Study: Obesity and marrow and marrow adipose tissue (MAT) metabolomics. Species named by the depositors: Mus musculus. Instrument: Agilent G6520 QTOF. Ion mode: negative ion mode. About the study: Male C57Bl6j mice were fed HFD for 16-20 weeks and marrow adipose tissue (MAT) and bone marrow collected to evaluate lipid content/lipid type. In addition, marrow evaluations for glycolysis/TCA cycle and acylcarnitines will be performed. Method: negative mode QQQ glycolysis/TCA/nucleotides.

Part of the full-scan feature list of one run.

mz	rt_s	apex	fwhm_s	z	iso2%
523.241	104	3.3e3	7	-	-
467.206	104	3.2e3	9	-	-
771.374	104	3.0e3	21	-	-
773.369	104	3.0e3	19	-	-
453.194	104	3.0e3	11	-	-
463.256	104	3.0e3	4	1	-
565.275	104	2.9e3	4	-	-
623.304	104	2.8e3	7	-	-
741.354	104	2.5e3	19	-	-
673.321	105	3.7e3	6	-	-
729.352	105	3.0e3	6	-	-
197.809	106	6.3e3	20	-	-
199.806	106	3.1e3	28	-	-
195.812	107	5.3e3	17	-	-
529.244	111	4.3e3	6	-	-
627.292	111	4.2e3	19	1	90
713.343	111	3.6e3	20	1	-
517.242	111	3.1e3	11	-	-
471.215	111	3.0e3	13	-	-
635.323	111	2.7e3	11	1	109
593.274	111	2.6e3	17	-	-
489.264	112	6.2e3	9	-	-
501.229	112	5.4e3	10	1	-
483.210	112	5.2e3	21	-	-
599.275	112	5.2e3	20	-	-
731.340	112	5.0e3	20	1	64
613.281	112	4.8e3	21	1	-
503.256	112	4.7e3	7	-	-
497.221	112	4.4e3	21	-	-
587.267	112	4.1e3	16	-	-
715.339	112	4.1e3	19	1	77
689.320	112	4.1e3	19	1	-
633.288	112	4.0e3	19	-	-
455.185	112	3.8e3	22	-	-
553.253	112	3.6e3	19	-	-
481.217	112	3.5e3	13	-	-
649.299	112	3.2e3	11	1	-
445.210	112	3.1e3	6	-	-
701.333	112	3.1e3	20	1	87
663.331	112	3.1e3	16	-	-
661.316	112	3.1e3	16	-	-
685.323	112	3.1e3	19	1	-
745.351	112	2.9e3	20	1	-
681.338	112	2.8e3	21	1	-
451.212	112	2.8e3	5	-	-
601.272	113	6.3e3	20	1	61
499.212	113	6.0e3	20	-	-
671.318	113	5.2e3	17	1	99
675.312	113	5.0e3	19	1	58
631.282	113	4.9e3	21	-	-
619.280	113	4.6e3	18	-	-
469.200	113	4.5e3	21	-	-
641.300	113	4.3e3	19	1	95
539.246	113	4.3e3	18	-	-
597.282	113	4.2e3	20	1	-
513.241	113	4.1e3	7	-	-
581.283	113	4.1e3	20	-	-
505.256	113	4.0e3	12	-	-
729.350	113	4.0e3	18	1	-
439.182	113	3.8e3	20	-	-
525.247	113	3.8e3	15	-	-
687.316	113	3.7e3	20	1	-
639.314	113	3.6e3	22	-	-
519.242	113	3.6e3	9	1	-
693.323	113	3.4e3	16	1	-
567.273	113	3.3e3	14	-	-
579.284	113	3.3e3	20	1	-
727.353	113	3.2e3	19	1	-
653.316	113	3.1e3	21	1	-
537.253	113	3.1e3	21	-	-
417.323	113	3.1e3	14	-	-
605.306	113	2.9e3	15	1	88
787.375	113	2.8e3	19	1	104
757.363	113	2.7e3	20	-	-
429.193	113	2.7e3	9	-	-
405.189	113	2.6e3	13	-	-
651.312	113	2.6e3	20	-	-
535.252	113	2.6e3	11	-	-
743.352	113	2.6e3	21	1	-
543.238	114	7.3e3	20	1	60
617.272	114	7.3e3	21	1	-
557.246	114	6.6e3	20	1	84
657.304	114	5.2e3	20	1	88
493.235	114	5.2e3	14	1	53
655.314	114	4.4e3	20	1	-
571.256	114	4.2e3	20	-	-
155.072	114	3.9e3	13	-	-
577.263	114	3.7e3	20	-	-
463.231	114	3.7e3	6	-	-
491.251	114	3.6e3	11	1	-
425.170	114	3.6e3	29	-	-
477.237	114	3.6e3	16	1	-
471.208	114	3.4e3	10	-	-
595.281	114	3.3e3	15	-	-
669.319	114	3.1e3	21	-	-
433.215	114	3.1e3	16	-	-
441.181	114	3.0e3	31	-	-
549.276	114	3.0e3	12	-	-
705.326	114	2.9e3	21	1	85
523.253	114	2.9e3	12	-	-
531.250	114	2.8e3	12	-	-
391.195	114	2.7e3	19	-	-
589.264	114	2.7e3	31	-	-
409.176	114	2.7e3	18	-	-
547.267	114	2.7e3	5	1	-
615.280	115	5.5e3	20	1	-
575.252	115	5.1e3	28	1	-
573.247	115	5.0e3	29	-	-
447.224	115	4.6e3	15	1	63
691.313	115	4.6e3	21	1	-
521.253	115	4.0e3	10	-	-
645.298	115	3.3e3	19	1	-
647.286	115	3.2e3	31	-	-
635.313	115	3.1e3	7	-	-
431.218	115	3.1e3	10	-	-
805.375	115	3.0e3	19	1	61
453.197	115	2.9e3	14	-	-
467.214	115	2.9e3	9	-	-
747.348	115	2.8e3	22	1	82
475.244	115	2.8e3	12	-	-
765.352	115	2.5e3	23	1	-
283.266	116	2.5e4	13	1	-
113.061	116	4.3e3	15	-	-
565.284	116	3.9e3	16	-	-
445.202	116	3.6e3	17	-	-
561.258	116	3.5e3	21	-	-
333.159	116	2.9e3	13	-	-
108.997	117	9.2e3	16	-	-
389.184	117	5.2e3	17	1	-
375.170	117	2.7e3	12	-	-
463.221	118	3.8e3	8	1	-
373.187	118	3.5e3	16	1	-
519.235	118	2.9e3	9	-	-
547.254	118	2.6e3	9	-	-
471.202	119	2.6e3	7	-	-
427.136	122	8.8e3	4	-	-
121.042	123	3.7e3	14	-	-
245.045	127	3.6e5	11	-	-
247.043	127	1.4e5	11	1	-
119.036	127	4.0e4	11	-	-
413.109	127	2.1e4	11	-	-
101.025	127	1.0e4	11	-	-
59.015	127	8.1e3	26	-	-
315.116	127	3.5e3	8	-	-
503.221	127	3.3e3	9	-	-
191.058	127	3.0e3	12	-	-
302.094	127	2.7e3	11	-	-
443.182	128	3.7e3	30	-	-
429.178	128	3.0e3	7	-	-
371.149	128	2.7e3	8	-	-
134.895	129	3.3e4	12	-	-
249.036	129	1.1e4	6	-	-
136.893	129	1.1e4	12	-	-
89.026	129	6.3e3	11	-	-
258.923	129	4.9e3	11	1	15
445.189	129	4.5e3	9	-	-
457.182	129	3.4e3	8	-	-
561.249	129	2.7e3	11	-	-
246.049	130	2.8e4	11	-	-
287.056	130	7.8e3	11	-	-
517.218	130	4.2e3	12	-	-
135.896	130	3.7e3	12	-	-
387.148	130	3.7e3	6	-	-
149.046	130	3.6e3	10	-	-
283.098	130	3.6e3	10	-	-
261.060	130	3.1e3	11	-	-
591.251	130	2.8e3	6	1	-
209.068	131	5.9e4	11	1	2
116.929	131	1.8e4	10	-	-
621.323	131	1.8e4	9	1	42
585.344	131	1.1e4	18	1	-
461.188	131	4.7e3	12	1	47
414.114	131	4.3e3	11	-	-
330.922	131	3.8e3	11	-	-
649.290	131	3.8e3	23	-	-
459.186	131	3.3e3	10	-	-
329.107	131	2.9e3	9	-	-
505.220	131	2.6e3	9	1	-
411.111	132	5.8e4	11	1	-
519.222	132	4.0e3	11	-	-
577.256	132	3.0e3	10	-	-
531.226	132	2.6e3	13	-	-
535.225	133	4.1e3	9	1	-
591.258	133	3.7e3	4	1	95
651.292	133	2.8e3	10	-	-
665.292	133	2.8e3	6	1	92
521.222	133	2.7e3	11	-	-
609.267	134	3.2e3	6	-	-
195.812	136	4.9e3	11	-	-
121.041	136	4.2e3	4	-	-
487.290	138	2.9e3	9	-	-
130.994	138	2.7e3	27	-	-
168.990	142	4.8e3	28	-	-
248.975	143	1.2e5	42	-	-
421.229	146	3.5e4	7	1	9
375.134	147	4.5e3	29	1	-
287.056	148	6.1e3	17	-	-
255.091	149	6.3e3	20	1	-
429.133	150	4.2e3	10	-	-
293.181	150	3.8e3	8	-	-
339.202	154	8.5e3	9	1	-
265.150	155	7.7e3	10	1	9
325.187	157	2.2e4	9	1	-
283.071	159	3.1e3	7	1	-
311.171	160	2.1e4	10	1	10
172.037	163	2.8e3	24	-	-
297.155	164	1.1e4	11	1	-
249.977	168	3.8e3	40	-	-
283.266	170	8.8e4	13	1	2
322.168	170	3.0e3	10	1	-
269.250	173	3.1e3	15	-	-
281.251	175	1.6e4	13	1	-
135.050	175	2.8e3	31	-	-
251.097	177	5.9e3	14	1	-
255.235	179	5.8e4	16	1	2
253.219	183	2.8e3	19	-	-
134.048	184	2.9e4	32	-	-
241.218	185	3.1e3	22	1	-
447.139	186	3.7e3	20	-	-
314.045	186	2.6e3	57	-	-
391.020	187	1.2e4	67	1	-
101.025	187	6.9e3	68	1	-
248.046	188	7.8e3	69	-	-
468.998	188	2.6e3	71	-	-
443.144	190	4.0e3	63	-	-
247.043	191	8.2e4	69	-	-
209.068	191	3.8e4	67	-	-
119.036	192	2.6e4	67	-	-
227.203	192	5.2e3	20	1	-
427.129	193	5.4e4	55	1	18
313.043	193	1.5e4	62	-	-
89.025	193	4.4e3	66	-	-
245.045	194	2.2e5	67	-	-
426.133	195	1.3e4	55	-	-
59.015	196	6.8e3	69	-	-
246.049	197	1.8e4	67	-	-
210.072	197	3.9e3	65	-	-
390.024	197	2.9e3	67	-	-
312.046	200	3.7e3	61	-	-
403.199	203	3.1e3	33	-	-
199.171	209	6.9e3	22	1	-
477.237	210	3.0e3	33	1	-
419.197	218	2.7e3	33	-	-
293.178	219	4.7e3	28	1	-
157.124	241	3.4e3	33	-	-
289.129	246	3.5e3	38	-	-
143.108	262	2.7e3	42	-	-
345.094	263	2.8e3	76	-	-
233.926	265	3.5e3	205	-	-
217.108	279	2.6e3	42	-	-
287.913	306	2.6e3	248	-	-
115.077	326	3.4e3	13	-	-
242.178	335	1.4e4	9	1	-
194.907	335	3.0e3	522	-	-
364.891	338	3.4e3	179	-	-
176.046	342	2.9e3	106	-	-
175.044	350	2.2e4	231	-	-
228.162	350	4.0e3	6	-	-
207.071	352	1.1e4	421	-	-
121.031	357	7.9e3	7	-	-
214.146	362	4.3e3	7	-	-
161.010	371	3.5e3	11	-	-
136.893	386	3.4e3	121	-	-
248.045	387	2.8e3	117	-	-
134.896	391	8.9e3	196	-	-
345.092	392	3.3e3	118	-	-
261.059	393	4.3e3	42	-	-
336.900	393	3.4e3	21	-	-
208.936	394	2.0e4	126	-	-
210.933	394	9.6e3	118	-	-
312.910	394	4.2e3	25	1	49
621.323	395	8.9e3	35	1	42
258.923	395	5.4e3	19	1	11
162.078	395	2.7e3	12	-	-
339.036	438	2.8e3	130	-	-
437.089	441	3.4e4	14	1	5
274.054	444	3.8e3	122	1	-
495.047	444	3.2e3	17	-	-
163.025	488	1.3e4	30	-	-
101.025	489	5.8e3	28	-	-
233.000	525	2.6e3	41	-	-
122.968	528	3.1e3	134	-	-
92.929	541	4.6e3	159	-	-
94.926	550	3.6e3	141	-	-
150.887	553	3.2e3	169	-	-
141.018	554	8.7e3	160	-	-
152.884	558	3.3e3	164	-	-
268.802	558	3.3e3	154	-	-
165.041	561	2.8e3	9	-	-
59.015	565	2.7e3	164	-	-
256.853	570	3.7e3	129	-	-
258.850	575	3.7e3	124	-	-
198.893	576	3.4e3	126	-	-
112.016	579	9.3e3	14	-	-
116.969	586	2.8e3	174	-	-
223.047	615	2.5e3	42	-	-
195.051	626	5.3e3	20	-	-
327.019	716	3.4e3	96	-	-
274.054	733	4.6e3	117	1	-
258.922	738	3.4e3	196	-	-
233.926	751	4.1e3	189	-	-
325.021	752	7.5e3	168	-	-
336.900	755	2.7e3	181	-	-
197.809	756	5.3e3	202	-	-
327.020	757	3.2e3	40	-	-
199.806	758	3.1e3	183	-	-
162.840	759	4.4e3	201	-	-
195.812	760	4.6e3	197	-	-
339.036	761	3.4e3	128	-	-
286.913	763	1.5e4	198	1	-
345.092	764	4.7e3	148	-	-
232.926	769	2.2e4	197	-	-
160.843	769	4.8e3	196	-	-
234.924	771	5.1e3	109	-	-
310.904	771	2.6e3	191	-	-
364.891	773	3.1e3	182	-	-
288.911	777	7.9e3	194	-	-
292.893	777	2.8e3	180	-	-
470.259	779	2.7e3	94	-	-
619.997	793	3.7e3	27	-	-
778.022	793	3.5e3	29	1	-
720.064	794	4.6e4	27	-	-
598.015	796	3.3e3	26	-	-
736.037	796	6.1e3	27	-	-
721.066	797	1.3e4	27	-	-
578.019	799	5.3e3	25	1	-
563.041	800	4.8e3	25	1	-
540.057	801	7.9e5	23	1	4
662.105	801	3.5e4	22	1	7
722.061	801	1.9e4	26	1	9
993.662	801	6.9e3	15	2	-
738.035	801	2.9e3	27	1	-
576.034	802	4.9e3	24	-	-
562.039	803	2.4e4	25	-	-
194.907	810	3.2e3	56	-	-
211.002	817	2.2e4	15	1	2
268.960	818	3.0e3	17	-	-
325.021	826	7.1e3	216	1	-
248.974	827	1.4e5	859	1	1
327.019	840	3.5e3	217	-	-
174.955	841	3.6e3	135	-	-
662.105	842	1.5e4	15	1	9
234.923	850	7.4e3	216	-	-
197.809	860	6.1e3	233	-	-
339.036	869	2.8e3	216	-	-
199.806	877	3.4e3	192	-	-
288.911	886	1.1e4	218	-	-
470.259	889	3.0e3	217	-	-
345.092	897	4.2e3	217	-	-
287.913	898	3.7e3	214	-	-
210.933	899	9.8e3	220	-	-
162.840	901	5.6e3	226	-	-
208.936	902	2.0e4	220	-	-
268.903	907	2.7e3	214	-	-
195.812	917	4.8e3	204	-	-
160.843	945	5.9e3	230	-	-
309.104	960	6.4e3	33	-	-
232.926	969	2.9e4	217	-	-
286.914	978	2.1e4	217	-	-
366.889	987	2.8e3	208	-	-
728.154	995	3.3e3	10	1	-
233.926	996	5.5e3	215	-	-
327.017	998	2.6e3	13	-	-
312.908	1006	3.6e3	214	-	-
292.893	1011	4.9e3	208	-	-
310.904	1011	4.9e3	199	-	-
329.035	1012	3.3e3	15	-	-
364.891	1013	5.3e3	208	-	-
258.923	1016	4.5e3	225	-	-
336.900	1020	4.2e3	203	-	-
180.991	1022	3.7e3	8	-	-
488.283	1022	2.7e3	229	-	-
696.110	1023	7.0e3	8	1	9
188.983	1024	3.9e3	28	-	-
267.037	1026	3.2e3	10	-	-
586.098	1029	3.7e3	10	1	-
117.020	1034	5.4e4	14	1	-
73.030	1036	3.8e3	13	-	-
236.989	1039	1.2e4	18	1	-
279.037	1039	9.2e3	8	-	-
119.019	1039	5.6e3	15	-	-
235.993	1039	3.3e3	18	-	-
133.015	1040	3.3e5	14	1	1
275.023	1040	8.7e4	9	1	3
115.004	1040	7.9e4	14	1	-
274.027	1040	2.2e4	8	-	-
137.028	1040	1.6e4	14	-	-
71.015	1040	1.5e4	14	1	-
308.994	1040	1.5e4	10	1	-
278.039	1040	2.6e3	10	-	-
289.018	1040	2.6e3	10	-	-
386.971	1041	4.6e3	11	-	-
696.143	1044	4.7e3	8	1	15
788.178	1044	3.4e3	19	1	-
314.967	1046	1.1e4	8	1	12
207.065	1046	3.4e3	4	-	-
313.970	1047	2.6e3	8	-	-
145.015	1048	5.3e3	8	1	-
138.976	1048	3.6e3	7	-	-
678.100	1049	1.8e4	10	1	-
